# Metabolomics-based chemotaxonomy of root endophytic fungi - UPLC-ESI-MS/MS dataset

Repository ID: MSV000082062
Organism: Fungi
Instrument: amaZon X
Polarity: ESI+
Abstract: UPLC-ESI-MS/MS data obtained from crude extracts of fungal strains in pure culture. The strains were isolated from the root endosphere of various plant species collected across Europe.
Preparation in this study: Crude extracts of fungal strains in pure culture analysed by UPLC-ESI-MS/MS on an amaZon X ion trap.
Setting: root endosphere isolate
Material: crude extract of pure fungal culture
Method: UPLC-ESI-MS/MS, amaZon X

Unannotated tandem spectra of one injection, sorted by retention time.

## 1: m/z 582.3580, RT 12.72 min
	226.986 | 27
	227.977 | 26
	271.017 | 27
	302.045 | 100
	488.200 | 52
	531.309 | 30
	532.242 | 99
	533.227 | 30
	534.170 | 26
	562.223 | 28

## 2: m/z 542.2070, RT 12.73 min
	161.027 | 17
	179.054 | 25
	220.054 | 19
	245.187 | 24
	248.058 | 100
	249.086 | 29
	261.205 | 24
	262.053 | 19
	263.185 | 56
	282.072 | 24

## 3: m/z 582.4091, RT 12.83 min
	213.977 | 69
	255.019 | 33
	271.020 | 48
	295.241 | 28
	302.056 | 100
	457.426 | 31
	489.241 | 35
	533.204 | 46
	563.170 | 30
	564.352 | 27

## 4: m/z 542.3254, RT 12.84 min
	161.078 | 44
	178.040 | 26
	179.096 | 32
	245.185 | 32
	246.074 | 22
	248.037 | 100
	261.179 | 63
	262.179 | 35
	263.188 | 77
	264.079 | 30

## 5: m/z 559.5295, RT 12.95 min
	283.270 | 41
	300.307 | 30
	301.171 | 27
	439.328 | 100
	479.379 | 45
	513.274 | 29
	539.466 | 53
	540.360 | 36
	541.284 | 34
	542.291 | 40

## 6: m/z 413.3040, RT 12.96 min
	213.046 | 24
	227.183 | 19
	230.055 | 14
	305.207 | 14
	313.198 | 16
	384.319 | 26
	393.278 | 100
	394.416 | 93
	395.326 | 86
	396.318 | 14

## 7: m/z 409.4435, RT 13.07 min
	225.115 | 27
	249.142 | 27
	265.134 | 31
	267.132 | 74
	283.151 | 25
	284.164 | 100
	285.147 | 95
	365.222 | 33
	389.267 | 22
	391.238 | 90

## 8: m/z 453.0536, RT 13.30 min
	172.212 | 9
	184.191 | 6
	310.367 | 10
	312.347 | 100
	313.334 | 19
	325.076 | 4
	411.153 | 5
	413.055 | 4
	434.357 | 3
	435.307 | 4

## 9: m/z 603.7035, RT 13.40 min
	325.211 | 41
	509.430 | 47
	542.193 | 75
	560.976 | 81
	562.931 | 56
	570.239 | 54
	584.251 | 100
	585.459 | 51
	586.353 | 44
	595.237 | 71

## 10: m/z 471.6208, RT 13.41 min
	212.991 | 39
	215.897 | 32
	313.127 | 61
	399.365 | 53
	410.397 | 47
	425.241 | 96
	435.361 | 100
	452.273 | 89
	452.959 | 48
	453.268 | 46

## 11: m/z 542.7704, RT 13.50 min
	161.018 | 79
	178.070 | 31
	208.049 | 15
	230.000 | 13
	245.203 | 36
	246.137 | 14
	248.012 | 100
	263.207 | 55
	264.146 | 18
	265.201 | 11

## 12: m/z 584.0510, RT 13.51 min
	271.241 | 17
	302.056 | 19
	348.803 | 18
	490.257 | 100
	491.155 | 25
	533.165 | 45
	534.289 | 64
	535.181 | 19
	538.422 | 45
	564.244 | 53

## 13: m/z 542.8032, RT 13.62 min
	161.026 | 51
	178.045 | 38
	231.007 | 19
	245.168 | 45
	248.018 | 100
	248.982 | 24
	263.198 | 66
	511.265 | 16
	524.207 | 16
	526.194 | 17

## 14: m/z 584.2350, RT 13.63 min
	326.311 | 7
	472.335 | 9
	490.245 | 7
	534.240 | 6
	547.394 | 6
	548.447 | 11
	564.408 | 20
	565.311 | 23
	566.391 | 100
	567.413 | 40

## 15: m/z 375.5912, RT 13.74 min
	209.098 | 15
	223.122 | 19
	249.130 | 100
	250.087 | 32
	251.122 | 70
	252.119 | 13
	263.188 | 12
	277.169 | 16
	291.183 | 15
	305.207 | 13

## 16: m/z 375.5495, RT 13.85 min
	157.021 | 16
	209.102 | 8
	223.146 | 18
	235.096 | 12
	249.127 | 100
	250.146 | 39
	251.126 | 63
	252.071 | 8
	277.129 | 14
	305.194 | 22

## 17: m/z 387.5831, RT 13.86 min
	223.039 | 7
	237.101 | 12
	240.952 | 12
	254.140 | 19
	255.140 | 13
	267.291 | 12
	299.139 | 11
	301.119 | 7
	341.295 | 100
	342.298 | 26

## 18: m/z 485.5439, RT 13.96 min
	255.108 | 83
	257.114 | 62
	308.217 | 48
	375.749 | 100
	394.347 | 31
	412.178 | 36
	449.053 | 59
	456.265 | 38
	466.061 | 43
	466.487 | 61

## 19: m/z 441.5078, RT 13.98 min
	149.079 | 47
	159.072 | 42
	175.047 | 47
	233.168 | 89
	235.073 | 73
	263.190 | 45
	287.206 | 43
	364.060 | 47
	423.314 | 100
	424.348 | 55

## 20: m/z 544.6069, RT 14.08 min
	178.036 | 22
	202.011 | 20
	203.021 | 11
	220.056 | 24
	230.020 | 11
	231.085 | 12
	248.045 | 100
	249.030 | 23
	262.041 | 13
	265.211 | 26

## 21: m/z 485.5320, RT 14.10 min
	300.875 | 43
	356.215 | 58
	359.158 | 45
	375.269 | 48
	441.278 | 59
	443.177 | 66
	464.752 | 43
	466.321 | 100
	467.189 | 61
	468.347 | 83

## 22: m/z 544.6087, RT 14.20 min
	161.044 | 58
	178.053 | 22
	202.047 | 12
	208.059 | 10
	230.025 | 14
	247.272 | 10
	247.994 | 100
	249.051 | 24
	265.193 | 41
	266.222 | 8

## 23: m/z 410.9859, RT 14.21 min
	189.099 | 19
	267.075 | 18
	269.046 | 14
	283.135 | 27
	285.115 | 100
	286.144 | 27
	311.184 | 14
	339.168 | 18
	391.219 | 24
	392.195 | 14

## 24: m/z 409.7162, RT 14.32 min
	190.024 | 23
	267.131 | 29
	269.153 | 22
	283.139 | 49
	285.138 | 100
	296.122 | 63
	339.020 | 28
	339.245 | 25
	391.206 | 71
	392.291 | 22

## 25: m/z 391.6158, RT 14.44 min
	112.967 | 5
	148.989 | 100
	150.014 | 10
	166.978 | 25
	249.149 | 4
	260.766 | 5
	263.189 | 5
	279.076 | 45
	281.113 | 4
	289.161 | 5

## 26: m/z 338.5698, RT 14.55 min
	135.116 | 11
	149.100 | 12
	163.078 | 12
	177.154 | 9
	205.207 | 8
	233.215 | 8
	303.282 | 95
	304.295 | 21
	321.256 | 100
	322.299 | 20

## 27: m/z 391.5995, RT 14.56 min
	148.986 | 100
	150.039 | 9
	166.982 | 25
	265.150 | 15
	267.112 | 9
	268.175 | 29
	269.110 | 6
	275.080 | 6
	279.047 | 32
	373.214 | 14

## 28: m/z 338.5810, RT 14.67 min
	135.117 | 11
	149.167 | 7
	163.059 | 8
	177.038 | 9
	191.154 | 7
	233.247 | 7
	303.293 | 100
	304.258 | 10
	321.262 | 100
	322.244 | 12

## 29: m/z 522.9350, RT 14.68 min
	270.311 | 78
	296.371 | 5
	298.329 | 100
	299.314 | 19

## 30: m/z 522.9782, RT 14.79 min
	270.280 | 63
	271.276 | 15
	275.210 | 5
	298.298 | 100
	299.301 | 9
	465.371 | 5
	503.394 | 5
	504.327 | 5
	505.420 | 5
	506.436 | 5

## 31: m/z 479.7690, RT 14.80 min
	197.055 | 100
	313.161 | 15
	351.107 | 20
	415.256 | 14
	425.178 | 21
	460.305 | 26
	461.096 | 18
	461.318 | 19
	468.709 | 16
	469.167 | 16

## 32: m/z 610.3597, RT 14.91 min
	268.941 | 17
	269.981 | 3
	270.901 | 4
	284.926 | 7
	285.971 | 3
	355.001 | 100
	356.037 | 20
	357.024 | 8
	590.423 | 9
	591.371 | 3

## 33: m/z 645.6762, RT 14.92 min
	393.106 | 52
	463.281 | 44
	489.377 | 39
	601.466 | 43
	618.842 | 55
	626.457 | 43
	628.193 | 51
	628.531 | 39
	634.838 | 100
	635.358 | 51

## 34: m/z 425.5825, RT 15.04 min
	215.114 | 15
	227.137 | 14
	265.181 | 19
	281.125 | 21
	283.128 | 23
	342.097 | 15
	389.281 | 45
	398.344 | 13
	407.247 | 100
	408.210 | 34

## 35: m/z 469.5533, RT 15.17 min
	283.169 | 64
	326.116 | 47
	327.151 | 32
	339.100 | 100
	340.082 | 51
	377.201 | 35
	379.278 | 37
	427.259 | 46
	450.327 | 86
	451.248 | 84

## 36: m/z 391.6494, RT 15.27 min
	134.098 | 16
	148.990 | 52
	173.070 | 29
	265.122 | 100
	266.141 | 72
	267.088 | 54
	279.052 | 25
	307.138 | 25
	321.165 | 19
	363.225 | 33

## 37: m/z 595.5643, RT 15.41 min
	255.115 | 29
	271.093 | 14
	313.134 | 100
	314.159 | 11
	523.393 | 5
	537.427 | 4
	558.283 | 3
	576.502 | 9
	577.316 | 3
	578.249 | 4

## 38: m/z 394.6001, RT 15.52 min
	119.090 | 3
	134.072 | 100
	135.096 | 7
	282.152 | 9
	283.215 | 2
	308.174 | 3
	322.203 | 33
	323.185 | 34
	324.152 | 5

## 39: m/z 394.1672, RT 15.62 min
	134.165 | 7
	199.059 | 9
	211.105 | 8
	225.141 | 6
	251.140 | 8
	267.160 | 18
	268.123 | 100
	269.158 | 39
	309.172 | 6
	335.232 | 11

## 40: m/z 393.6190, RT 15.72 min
	134.075 | 18
	211.079 | 6
	251.150 | 9
	267.119 | 17
	268.127 | 100
	269.120 | 38
	309.189 | 8
	322.188 | 7
	323.244 | 14
	335.214 | 16

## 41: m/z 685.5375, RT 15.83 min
	405.195 | 100
	429.187 | 65
	513.333 | 98
	515.317 | 85
	611.323 | 88
	612.295 | 55
	640.310 | 54
	648.362 | 51
	649.299 | 50
	683.379 | 92

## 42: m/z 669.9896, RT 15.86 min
	463.192 | 15
	499.328 | 13
	552.450 | 100
	553.335 | 26
	596.344 | 41
	597.346 | 20
	650.475 | 14
	651.411 | 18
	652.619 | 32
	653.382 | 58

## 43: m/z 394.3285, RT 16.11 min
	134.084 | 54
	267.119 | 20
	268.118 | 68
	269.157 | 100
	293.138 | 15
	311.203 | 23
	322.194 | 20
	323.217 | 29
	375.280 | 16
	377.264 | 33

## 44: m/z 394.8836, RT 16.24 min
	134.080 | 76
	267.150 | 42
	268.134 | 100
	269.166 | 63
	282.183 | 23
	322.233 | 15
	323.202 | 23
	335.230 | 29
	348.233 | 17
	377.351 | 15

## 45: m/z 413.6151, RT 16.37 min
	261.212 | 8
	301.136 | 9
	384.330 | 8
	391.934 | 12
	395.349 | 100
	396.316 | 36
	401.826 | 9
	402.269 | 10
	404.183 | 12
	405.669 | 8

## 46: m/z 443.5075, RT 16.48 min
	261.103 | 100
	302.164 | 15
	315.093 | 17
	316.172 | 22
	339.198 | 14
	406.168 | 13
	421.731 | 23
	424.342 | 13
	425.342 | 17
	427.184 | 15

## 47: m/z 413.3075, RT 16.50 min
	217.070 | 57
	391.250 | 100
	391.762 | 76
	392.262 | 59
	393.202 | 46
	402.284 | 48
	403.395 | 98
	404.114 | 63
	404.782 | 49
	407.311 | 41

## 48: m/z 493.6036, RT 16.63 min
	243.178 | 11
	261.253 | 15
	262.162 | 5
	269.042 | 14
	279.202 | 10
	381.251 | 100
	382.233 | 22
	383.278 | 6
	475.396 | 27
	476.329 | 6

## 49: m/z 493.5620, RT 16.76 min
	243.105 | 11
	261.202 | 12
	269.115 | 18
	337.095 | 14
	352.153 | 16
	353.153 | 18
	381.188 | 100
	382.232 | 18
	475.254 | 24
	475.475 | 27

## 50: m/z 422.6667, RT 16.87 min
	134.095 | 27
	148.088 | 13
	296.160 | 4
	322.239 | 8
	323.210 | 3
	336.213 | 100
	337.243 | 33
	338.271 | 8
	350.294 | 10
	351.241 | 8

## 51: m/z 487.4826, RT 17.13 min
	305.075 | 100
	306.063 | 26
	315.147 | 31
	339.191 | 25
	343.105 | 31
	344.682 | 29
	351.104 | 24
	358.101 | 45
	360.154 | 49
	471.239 | 49

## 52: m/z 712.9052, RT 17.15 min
	356.058 | 6
	648.690 | 10
	666.633 | 100
	667.625 | 42
	668.645 | 12
	693.605 | 6
	703.542 | 23
	704.034 | 19
	704.495 | 17
	704.960 | 7

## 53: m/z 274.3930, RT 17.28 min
	102.082 | 19
	106.105 | 15
	162.084 | 3
	212.178 | 3
	230.193 | 3
	254.204 | 43
	255.269 | 13
	256.256 | 100
	257.186 | 10
	258.865 | 3

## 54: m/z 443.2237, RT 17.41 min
	261.090 | 97
	271.125 | 42
	283.094 | 46
	315.222 | 100
	316.215 | 54
	325.158 | 36
	337.128 | 68
	339.085 | 60
	340.068 | 41
	423.333 | 34

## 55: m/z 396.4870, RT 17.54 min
	130.119 | 100
	269.121 | 14
	270.283 | 15
	311.101 | 37
	326.881 | 25
	340.336 | 91
	341.359 | 34
	349.204 | 35
	377.352 | 16
	378.193 | 31

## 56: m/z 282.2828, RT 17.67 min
	123.089 | 27
	135.168 | 19
	149.118 | 28
	151.140 | 29
	163.090 | 21
	226.146 | 21
	240.187 | 30
	247.149 | 100
	263.158 | 20
	265.206 | 75

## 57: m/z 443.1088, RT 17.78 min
	261.101 | 31
	281.046 | 13
	300.111 | 15
	313.133 | 15
	315.193 | 24
	337.056 | 100
	338.186 | 22
	339.118 | 64
	340.093 | 16
	341.028 | 14

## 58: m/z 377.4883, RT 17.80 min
	157.064 | 27
	195.010 | 26
	197.128 | 29
	213.123 | 50
	222.068 | 27
	227.190 | 33
	251.120 | 83
	253.102 | 69
	293.162 | 100
	307.218 | 46

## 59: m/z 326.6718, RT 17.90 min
	186.207 | 100
	187.147 | 20
	199.124 | 4
	238.991 | 4
	292.129 | 7
	301.796 | 8
	303.076 | 11
	303.786 | 6
	304.076 | 6
	324.874 | 4

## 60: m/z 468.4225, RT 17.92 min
	326.157 | 28
	327.194 | 31
	335.095 | 36
	337.152 | 36
	338.150 | 33
	339.139 | 100
	341.111 | 44
	413.295 | 28
	426.720 | 29
	433.251 | 33

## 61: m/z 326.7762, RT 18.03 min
	182.928 | 73
	185.128 | 52
	187.124 | 92
	248.116 | 53
	250.167 | 58
	267.032 | 86
	275.147 | 52
	295.053 | 54
	301.713 | 100
	302.809 | 72

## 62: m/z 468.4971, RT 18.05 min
	299.209 | 62
	327.202 | 60
	335.153 | 60
	337.130 | 99
	338.146 | 100
	339.166 | 99
	341.146 | 61
	419.266 | 88
	426.249 | 75
	432.701 | 69

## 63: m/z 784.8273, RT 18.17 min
	313.227 | 56
	501.345 | 62
	503.285 | 79
	527.348 | 77
	529.347 | 100
	722.455 | 74
	738.334 | 53
	764.506 | 67
	765.756 | 59
	766.621 | 65

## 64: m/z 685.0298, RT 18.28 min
	282.267 | 6
	384.349 | 3
	630.562 | 3
	648.615 | 10
	649.673 | 4
	666.663 | 100
	666.876 | 15
	667.571 | 51
	667.722 | 6
	668.594 | 9

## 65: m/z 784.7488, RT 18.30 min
	329.178 | 48
	501.374 | 75
	502.388 | 65
	503.292 | 46
	511.273 | 100
	527.309 | 81
	720.688 | 75
	765.372 | 57
	765.711 | 53
	767.589 | 71

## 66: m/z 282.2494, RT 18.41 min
	180.012 | 18
	183.979 | 47
	201.953 | 54
	211.936 | 16
	247.198 | 82
	259.733 | 28
	260.985 | 29
	263.237 | 24
	264.214 | 23
	265.210 | 100

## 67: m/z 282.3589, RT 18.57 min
	139.120 | 12
	149.076 | 17
	163.088 | 16
	183.936 | 16
	247.210 | 100
	248.172 | 15
	259.778 | 26
	260.844 | 17
	263.193 | 13
	265.209 | 55

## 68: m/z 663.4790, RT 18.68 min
	495.203 | 20
	496.299 | 19
	523.445 | 21
	549.274 | 22
	551.241 | 95
	551.483 | 16
	552.203 | 22
	602.609 | 11
	607.345 | 100
	608.288 | 21

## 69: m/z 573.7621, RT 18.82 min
	511.735 | 13
	513.691 | 96
	514.715 | 11
	525.792 | 23
	526.798 | 14
	527.734 | 100
	533.118 | 14
	534.048 | 12
	534.400 | 14
	535.206 | 12

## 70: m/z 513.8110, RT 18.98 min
	452.667 | 82
	467.709 | 88
	487.078 | 77
	488.719 | 100
	492.239 | 74
	493.981 | 89
	494.727 | 85
	505.120 | 74
	507.007 | 86
	509.242 | 70

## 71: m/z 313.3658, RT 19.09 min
	109.148 | 100
	125.001 | 38
	157.133 | 35
	163.030 | 46
	165.116 | 42
	239.137 | 76
	257.135 | 51
	289.787 | 65
	296.261 | 41
	298.178 | 46

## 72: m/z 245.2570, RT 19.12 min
	120.075 | 100
	170.959 | 12
	172.968 | 57
	175.084 | 8
	187.182 | 6
	201.209 | 8
	217.159 | 30
	222.837 | 9
	226.834 | 18
	236.741 | 7

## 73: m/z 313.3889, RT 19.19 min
	109.092 | 48
	122.942 | 42
	137.167 | 31
	151.191 | 25
	158.107 | 27
	187.091 | 27
	221.100 | 23
	239.070 | 88
	257.194 | 100
	291.692 | 40

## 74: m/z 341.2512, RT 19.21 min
	109.069 | 34
	111.109 | 88
	137.183 | 45
	253.022 | 33
	265.068 | 68
	267.084 | 46
	267.835 | 43
	285.211 | 100
	294.835 | 60
	295.726 | 35

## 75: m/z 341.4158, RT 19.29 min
	109.099 | 100
	123.047 | 34
	137.100 | 38
	191.084 | 41
	247.212 | 26
	281.092 | 30
	285.189 | 57
	293.705 | 30
	294.682 | 32
	303.272 | 26

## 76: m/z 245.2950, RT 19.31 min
	119.084 | 27
	120.047 | 64
	172.922 | 82
	174.050 | 21
	199.116 | 14
	203.951 | 42
	215.147 | 17
	217.032 | 100
	226.937 | 30
	228.928 | 20

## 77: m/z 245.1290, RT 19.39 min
	119.978 | 78
	123.053 | 39
	169.084 | 35
	172.869 | 68
	201.209 | 53
	201.928 | 54
	217.028 | 100
	225.900 | 97
	227.276 | 58
	229.020 | 62
